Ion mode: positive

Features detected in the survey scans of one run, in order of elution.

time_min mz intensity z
10.07 183.931 9.2e0 -
10.07 100.976 8.7e0 -
10.07 126.969 8.1e0 -
10.08 112.963 1.1e1 -
10.08 130.971 1.1e1 -
10.08 153.135 1.1e1 -
10.08 284.922 9.1e0 -
10.12 135.976 1.9e1 -
10.12 158.008 1.1e1 -
10.12 110.983 8.7e0 -
10.13 114.976 1.2e1 -
10.13 103.964 1.1e1 -
10.13 254.227 6.1e0 -
10.13 102.093 4.1e0 -
10.15 153.963 1.3e1 -
10.15 100.394 4.1e0 -
10.17 111.121 1.0e1 -
10.17 225.887 3.0e0 -
10.19 191.182 1.8e1 -
10.19 153.131 9.7e0 -
10.19 199.168 5.1e0 -
10.19 185.997 5.1e0 -
10.20 101.075 1.4e1 -
10.22 135.118 1.4e1 -
10.22 156.990 1.3e1 -
10.22 153.966 1.3e1 -
10.22 161.977 8.6e0 -
10.22 236.948 5.1e0 -
10.25 114.962 1.6e1 -
10.25 149.028 4.1e0 -
10.27 245.892 1.5e1 -
10.27 119.967 1.1e1 -
10.27 102.016 1.0e1 -
10.27 155.967 6.1e0 -
10.27 113.020 5.5e0 -
10.29 460.252 4.1e0 -
10.30 297.093 1.4e1 -
10.30 211.440 5.1e0 -
10.32 158.005 1.2e1 -
10.34 112.961 1.2e1 -
10.34 124.964 1.0e1 -
10.36 116.969 1.4e1 -
10.36 159.973 7.1e0 -
10.36 149.952 6.1e0 -
10.36 109.515 5.1e0 -
10.36 201.978 3.0e0 -
10.36 101.461 3.0e0 -
10.37 153.964 1.6e1 -
10.37 297.093 1.4e1 -
10.37 391.298 1.2e1 -
10.37 144.972 9.1e0 -
10.37 160.956 4.1e0 -
10.37 326.867 3.0e0 -
10.39 109.970 1.4e1 -
10.39 103.962 8.1e0 -
10.41 128.962 1.3e1 -
10.41 156.994 6.1e0 -
10.42 267.910 1.1e1 -
10.42 161.975 9.1e0 -
10.42 441.779 9.1e0 -
10.42 128.039 8.1e0 -
10.44 354.293 1.6e1 -
10.46 125.971 1.8e1 -
10.47 100.957 1.7e1 -
10.47 119.962 1.5e1 -
10.47 185.932 1.4e1 -
10.47 124.967 1.2e1 -
10.47 185.991 1.0e1 -
10.47 176.961 7.4e0 -
10.54 184.932 1.4e1 -
10.54 156.999 1.4e1 -
10.54 112.958 1.1e1 -
10.54 202.431 6.1e0 -
10.56 128.956 1.7e1 -
10.56 109.973 1.6e1 -
10.56 149.934 1.0e1 -
10.56 313.911 9.1e0 -
10.58 241.892 1.9e1 -
10.58 293.894 1.6e1 -
10.58 111.523 1.4e1 -
10.58 102.509 1.1e1 -
10.58 245.884 1.0e1 -
10.58 118.966 1.0e1 -
10.59 135.977 1.7e1 -
10.59 252.870 1.2e1 -
10.59 211.438 5.1e0 -
10.61 128.035 9.1e0 -
10.63 125.968 1.9e1 -
10.63 250.868 1.4e1 -
10.63 112.962 1.2e1 -
10.63 306.900 7.1e0 -
10.64 179.074 7.1e0 -
10.66 183.933 1.1e1 -
10.66 156.994 1.0e1 -
10.66 289.844 7.3e0 -
10.68 126.976 1.2e1 -
10.70 295.895 7.1e0 -
10.71 110.976 1.3e1 -
10.71 223.071 8.1e0 -
10.71 149.030 7.1e0 -
10.73 108.970 6.3e0 -
10.73 215.900 3.0e0 -
10.75 128.031 1.0e1 -
10.75 161.978 9.1e0 -
10.76 100.281 5.4e0 -
10.78 223.997 9.1e0 -
10.78 153.130 8.1e0 -
10.80 108.519 1.4e1 -
10.80 141.989 1.4e1 -
10.81 297.093 1.6e1 -
10.83 108.965 1.1e1 -
10.83 244.904 9.1e0 -
10.83 144.992 7.0e0 -
10.83 101.442 5.1e0 -
10.85 102.512 1.4e1 -
10.85 113.021 6.5e0 -
10.85 146.960 6.1e0 -
10.85 100.769 5.1e0 -
10.85 100.225 4.1e0 -
10.87 109.976 8.4e0 -
10.87 100.675 5.1e0 -
10.88 111.524 1.5e1 -
10.88 101.074 1.2e1 -
10.88 291.898 1.2e1 -
10.88 156.998 1.0e1 -
10.88 183.931 7.1e0 -
10.88 298.884 5.1e0 -
10.90 267.901 1.2e1 -
10.90 102.095 7.1e0 -
10.92 184.932 1.6e1 -
10.92 300.852 5.1e0 -
10.92 108.916 4.1e0 -
10.92 101.106 3.7e0 -
10.93 109.972 1.5e1 -
10.93 281.064 1.1e1 -
10.93 179.001 1.0e1 -
10.95 185.930 1.8e1 -
10.95 100.960 1.6e1 -
10.95 159.976 5.4e0 -
10.97 153.134 9.1e0 -
10.98 250.874 1.4e1 -
10.98 158.005 1.4e1 -
10.98 112.962 9.2e0 -
10.98 223.072 8.1e0 -
10.98 119.956 8.1e0 -
11.00 128.957 7.1e0 -
11.00 165.991 4.1e0 -
11.02 114.962 1.5e1 -
11.04 119.963 1.5e1 -
11.04 111.973 8.1e0 -
11.05 250.868 1.5e1 -
11.05 147.935 1.0e1 -
11.05 103.966 9.1e0 -
11.05 112.522 7.9e0 -
11.05 109.517 6.1e0 -
11.05 126.974 4.1e0 -
11.07 223.995 1.0e1 -
11.09 116.974 1.3e1 -
11.09 391.288 1.1e1 -
11.09 244.893 8.3e0 -
11.09 281.056 8.1e0 -
11.09 283.866 3.0e0 -
11.12 112.022 1.4e1 -
11.14 241.894 1.9e1 -
11.14 100.961 1.9e1 -
11.14 141.989 1.3e1 -
11.14 103.012 3.0e0 -
11.15 111.523 1.2e1 -
11.15 297.089 1.0e1 -
11.15 124.964 1.0e1 -
11.15 183.930 1.0e1 -
11.15 128.033 9.1e0 -
11.17 154.977 1.9e1 -
11.17 147.958 1.0e1 -
11.19 185.928 1.7e1 -
11.19 156.997 1.2e1 -
11.19 260.899 8.1e0 -
11.21 135.974 1.9e1 -
11.21 184.926 1.4e1 -
11.21 244.890 7.1e0 -
11.21 110.981 6.0e0 -
11.21 188.983 5.1e0 -
11.22 113.018 4.1e0 -
11.24 181.930 1.1e1 -
11.24 172.991 4.1e0 -
11.26 112.960 9.1e0 -
11.27 297.094 1.3e1 -
11.27 153.137 9.1e0 -
11.27 426.850 4.1e0 -
11.32 144.971 9.1e0 -
11.34 103.966 1.0e1 -
11.34 161.976 5.1e0 -
11.36 391.294 1.5e1 -
11.36 153.132 9.1e0 -
11.36 155.011 5.1e0 -
11.36 146.961 4.1e0 -
11.38 245.891 1.7e1 -
11.39 124.968 7.1e0 -
11.41 128.960 9.1e0 -
11.41 147.933 9.1e0 -
